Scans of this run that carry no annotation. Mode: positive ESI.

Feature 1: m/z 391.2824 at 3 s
mz	373.181	347.091	293.129	280.213	279.102	260.955	166.963	148.929	113.043	71.096
norm. int.	41	13	13	15	1000	249	204	984	355	116

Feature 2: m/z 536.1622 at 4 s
mz	415.035	359.027	344.975	341.016	299.060	281.050	223.063	221.083	167.055	149.044
norm. int.	440	153	234	96	1000	807	98	138	116	554

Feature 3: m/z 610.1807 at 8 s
mz	425.325	415.034	400.983	355.068	299.060	285.008	281.050	239.093	221.083	149.044
norm. int.	133	79	114	1000	207	294	158	122	260	134

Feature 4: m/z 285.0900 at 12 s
mz	256.098	244.109	241.095	222.968	203.017	201.069	200.069	193.021	191.023	175.028
norm. int.	499	51	1000	56	91	53	83	399	71	58

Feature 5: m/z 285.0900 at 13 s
mz	268.228	267.239	256.084	243.237	242.118	241.132	240.211	222.844	200.986	158.131
norm. int.	162	207	1000	93	137	897	76	72	86	73

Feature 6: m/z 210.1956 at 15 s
mz	193.110	192.122	168.066	167.127	165.190	153.169	139.046	125.167	111.118	100.117
norm. int.	204	119	75	1000	799	90	864	84	68	134

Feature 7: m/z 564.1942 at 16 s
mz	547.354	546.372	545.760	537.757	520.505	519.499	518.673	501.504	487.263	476.012
norm. int.	1000	365	295	490	604	273	242	193	182	254

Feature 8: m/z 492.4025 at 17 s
mz	475.334	474.491	449.089	447.367	433.021	432.113	410.958	407.816	406.804	305.220
norm. int.	207	224	128	1000	89	131	44	105	198	60

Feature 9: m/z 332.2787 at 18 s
mz	315.120	314.264	290.952	290.239	289.200	287.054	272.986	272.074	261.208	250.082
norm. int.	1000	490	417	919	673	895	542	625	446	862

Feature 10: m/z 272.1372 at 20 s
mz	272.138	229.095	228.087	212.068	188.068	186.053	185.045	184.037	158.022	98.975
norm. int.	177	569	274	1000	39	80	62	37	83	134

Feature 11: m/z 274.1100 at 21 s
mz	231.109	231.092	231.063	230.102	214.084	214.064	203.031	201.016	190.084	187.061
norm. int.	57	59	30	66	97	66	1000	84	19	11

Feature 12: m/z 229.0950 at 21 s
mz	229.095	212.068	197.032	187.037	185.045	169.026	159.006	154.003	144.019	140.995
norm. int.	504	368	297	353	1000	250	871	196	317	264

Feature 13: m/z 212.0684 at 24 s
mz	203.137	195.244	194.200	184.032	177.206	170.169	169.191	168.188	139.151	124.154
norm. int.	196	974	1000	244	380	195	470	236	169	183

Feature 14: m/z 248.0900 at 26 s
mz	231.166	230.279	205.805	204.972	203.992	203.090	188.070
norm. int.	32	31	37	1000	340	124	61

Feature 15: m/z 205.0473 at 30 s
mz	196.125	190.110	188.105	163.946	162.032	161.188	149.062	147.082	145.115	142.172
norm. int.	69	95	122	1000	70	475	86	94	199	76

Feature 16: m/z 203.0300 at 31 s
mz	203.032	201.016	171.017	161.021	159.042	159.022	159.006	144.019	143.011	142.159
norm. int.	1000	346	75	125	188	110	99	70	61	180

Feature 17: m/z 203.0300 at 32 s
mz	186.115	185.152	161.874	159.019	157.149	142.996	142.174	135.121	116.080	114.120
norm. int.	46	94	1000	146	36	100	183	30	37	107

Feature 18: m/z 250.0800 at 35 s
mz	233.252	232.169	209.936	208.981	207.978	207.008	206.045	205.046	190.229	179.108
norm. int.	120	170	40	93	53	753	1000	179	35	70

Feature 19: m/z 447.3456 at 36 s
mz	407.787	358.901	318.853	318.164	290.946	272.935	199.014	179.033	149.023	98.975
norm. int.	218	76	105	62	302	1000	71	81	326	131

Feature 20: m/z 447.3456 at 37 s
mz	431.065	430.143	428.994	386.925	384.158	307.206	289.049	148.982	141.045	85.085
norm. int.	815	108	223	218	128	458	1000	137	888	254

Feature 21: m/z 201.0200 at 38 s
mz	201.016	185.032	177.980	173.993	160.013	159.969	159.006	157.041	157.026	142.003
norm. int.	1000	46	107	44	106	359	146	46	372	179

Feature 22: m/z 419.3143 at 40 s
mz	401.199	378.434	376.259	374.981	373.998	293.046	275.086	148.982	127.021	71.102
norm. int.	209	73	83	94	120	400	1000	88	602	108

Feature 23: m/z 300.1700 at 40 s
mz	300.169	298.105	276.909	266.090	258.898	240.099	229.922	229.095	229.047	212.068
norm. int.	109	1000	156	148	242	333	176	229	192	415

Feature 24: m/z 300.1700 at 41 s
mz	298.174	283.145	281.991	259.098	257.180	256.187	255.195	240.994	240.084	229.106
norm. int.	54	96	43	103	152	19	39	19	68	1000

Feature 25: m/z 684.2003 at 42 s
mz	359.027	355.069	341.016	299.061	285.008	281.050	239.094	225.042	221.083	149.044
norm. int.	1000	329	542	192	364	158	147	404	430	521

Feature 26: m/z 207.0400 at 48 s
mz	190.122	189.125	179.111	165.992	163.035	161.199	146.980	136.059	119.026	117.097
norm. int.	294	1000	96	314	165	114	189	95	133	126

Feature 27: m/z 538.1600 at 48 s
mz	417.033	346.972	301.058	300.061	299.061	283.047	282.051	281.050	167.054	149.044
norm. int.	915	282	1000	404	846	759	226	646	228	889

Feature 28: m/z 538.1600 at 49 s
mz	522.399	521.183	520.325	505.020	502.126	477.955	299.129	283.005	281.984	281.033
norm. int.	12	1000	77	328	12	19	12	134	38	80

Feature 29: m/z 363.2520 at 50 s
mz	346.110	345.164	320.098	319.152	318.328	303.036	265.240	247.016	205.076	148.972
norm. int.	72	486	63	115	64	167	181	1000	165	236

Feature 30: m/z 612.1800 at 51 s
mz	402.982	357.067	355.068	299.060	287.006	286.009	285.009	281.050	221.083	149.044
norm. int.	344	1000	489	348	709	369	801	311	639	583

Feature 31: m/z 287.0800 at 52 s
mz	287.081	263.913	259.970	245.900	227.079	227.029	205.047	177.067	160.976	97.004
norm. int.	705	32	21	15	46	74	199	1000	16	25

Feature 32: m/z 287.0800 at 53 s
mz	270.167	269.127	245.858	245.046	242.099	231.172	227.970	227.031	204.991	176.968
norm. int.	146	286	235	81	82	96	89	710	513	1000

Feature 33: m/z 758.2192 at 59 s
mz	415.034	359.026	355.068	344.974	341.016	299.060	281.050	225.041	221.083	149.044
norm. int.	560	841	395	248	476	1000	778	320	405	741

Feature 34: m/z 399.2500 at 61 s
mz	382.127	381.232	356.069	299.139	273.162	255.858	255.115	199.016	129.067	111.097
norm. int.	30	56	23	1000	106	59	571	164	102	23

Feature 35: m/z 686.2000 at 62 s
mz	668.851	668.140	431.076	430.133	429.038	357.091	355.987	355.075	343.007	341.094
norm. int.	59	61	1000	368	394	153	62	140	88	89

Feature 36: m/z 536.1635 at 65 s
mz	415.035	359.027	344.975	341.017	299.061	281.050	223.063	221.084	167.055	149.044
norm. int.	448	163	235	96	1000	756	102	106	136	561

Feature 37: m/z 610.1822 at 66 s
mz	418.994	415.035	400.984	355.069	299.061	285.008	281.050	239.094	221.083	149.044
norm. int.	74	97	107	1000	187	269	158	137	265	164

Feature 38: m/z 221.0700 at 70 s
mz	203.174	179.962	177.078	175.993	165.087	163.064	162.073	161.056	150.062	137.150
norm. int.	1000	355	299	178	178	109	125	268	135	140

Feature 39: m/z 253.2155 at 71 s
mz	236.174	235.076	217.200	211.004	210.062	209.072	207.207	194.995	193.109	174.958
norm. int.	86	1000	290	82	91	250	169	208	145	57

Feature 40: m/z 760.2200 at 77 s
mz	575.731	505.104	504.117	503.209	431.155	430.144	429.055	282.990	282.019	281.033
norm. int.	205	1000	264	335	219	124	151	392	352	600

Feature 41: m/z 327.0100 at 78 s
mz	283.034	251.047	240.988	238.973	233.036	229.100	214.929	174.992	153.070	98.984
norm. int.	23	18	36	16	39	14	14	134	32	1000

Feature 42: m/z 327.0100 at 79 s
mz	310.085	309.003	285.925	282.840	270.224	267.056	253.139	250.944	225.063	174.934
norm. int.	25	127	21	65	13	35	14	1000	13	148

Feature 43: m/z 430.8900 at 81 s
mz	413.071	412.226	389.828	367.212	343.131	342.153	341.188	320.917	318.928	208.954
norm. int.	103	79	77	71	345	231	141	1000	302	93

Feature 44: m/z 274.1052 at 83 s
mz	274.105	231.063	214.084	214.066	203.032	201.016	186.053	171.017	159.042	159.006
norm. int.	109	32	87	21	1000	150	15	11	16	15

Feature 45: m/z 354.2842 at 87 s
mz	337.206	336.123	319.255	309.278	295.183	294.083	283.069	267.003	175.035	103.027
norm. int.	397	343	70	62	60	42	83	97	717	1000

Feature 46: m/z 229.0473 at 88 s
mz	212.057	211.210	201.089	197.184	188.139	185.085	184.095	169.070	156.996	123.004
norm. int.	1000	752	176	271	292	234	173	151	128	106

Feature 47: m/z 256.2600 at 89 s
mz	256.262	250.893	233.883	232.882	229.923	214.950	213.889	187.037	169.026	98.975
norm. int.	1000	14	7	43	7	10	10	30	6	33

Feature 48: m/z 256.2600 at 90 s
mz	239.207	238.083	225.982	215.980	214.966	213.997	212.208	211.014	196.210	149.060
norm. int.	551	1000	120	94	117	116	122	211	158	96

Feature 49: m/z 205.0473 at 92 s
mz	192.947	187.102	177.171	175.028	163.947	161.035	144.947	135.148	133.173	121.070
norm. int.	28	232	32	14	1000	102	83	38	17	102

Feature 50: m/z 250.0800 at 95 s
mz	233.065	232.101	209.030	208.031	207.018	206.048	205.142	190.139	179.081	101.082
norm. int.	151	451	131	51	577	1000	231	74	66	54

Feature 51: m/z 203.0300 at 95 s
mz	203.031	201.016	171.017	161.021	159.042	159.022	159.006	157.026	143.162	142.158
norm. int.	1000	429	94	106	160	151	107	72	90	631

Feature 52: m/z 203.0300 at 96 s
mz	193.245	186.157	185.224	161.914	161.066	159.088	143.002	142.135	132.995	119.028
norm. int.	43	36	142	1000	48	101	130	289	22	23

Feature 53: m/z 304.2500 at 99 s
mz	287.153	286.143	268.134	263.074	262.059	260.009	259.117	241.077	233.018	113.122
norm. int.	1000	383	219	246	218	500	174	474	879	151

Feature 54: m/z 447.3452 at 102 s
mz	431.065	428.923	384.305	307.207	289.138	287.278	149.047	141.067	99.056	85.122
norm. int.	783	67	47	365	945	53	84	1000	142	135

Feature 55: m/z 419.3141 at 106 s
mz	401.447	377.402	374.262	361.236	356.273	293.231	275.068	273.232	148.974	127.116
norm. int.	150	38	47	55	66	430	1000	42	96	578

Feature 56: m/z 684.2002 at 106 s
mz	400.983	359.027	355.068	341.016	299.060	285.008	239.093	225.042	221.083	149.044
norm. int.	141	1000	270	612	192	311	199	480	394	496

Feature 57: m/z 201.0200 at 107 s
mz	185.032	177.980	173.992	170.009	160.013	159.969	159.006	157.026	142.003	118.967
norm. int.	147	281	119	112	262	1000	336	984	419	109

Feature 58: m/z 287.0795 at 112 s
mz	270.258	269.138	245.038	243.110	227.965	227.072	224.938	205.111	177.052	176.051
norm. int.	228	310	96	53	47	208	49	101	1000	46

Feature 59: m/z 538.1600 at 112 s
mz	417.033	346.972	301.057	300.061	299.060	283.047	282.050	281.050	151.041	149.044
norm. int.	746	277	1000	364	662	657	242	555	225	841

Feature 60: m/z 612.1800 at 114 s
mz	402.981	357.066	356.068	355.068	301.057	299.061	287.005	285.008	221.083	149.044
norm. int.	146	1000	330	530	148	164	229	292	233	227

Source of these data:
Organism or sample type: Mus musculus
Acquired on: LTQ Orbitrap Velos
Method: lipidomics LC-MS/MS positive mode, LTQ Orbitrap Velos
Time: 4 days
Material: lung
Project: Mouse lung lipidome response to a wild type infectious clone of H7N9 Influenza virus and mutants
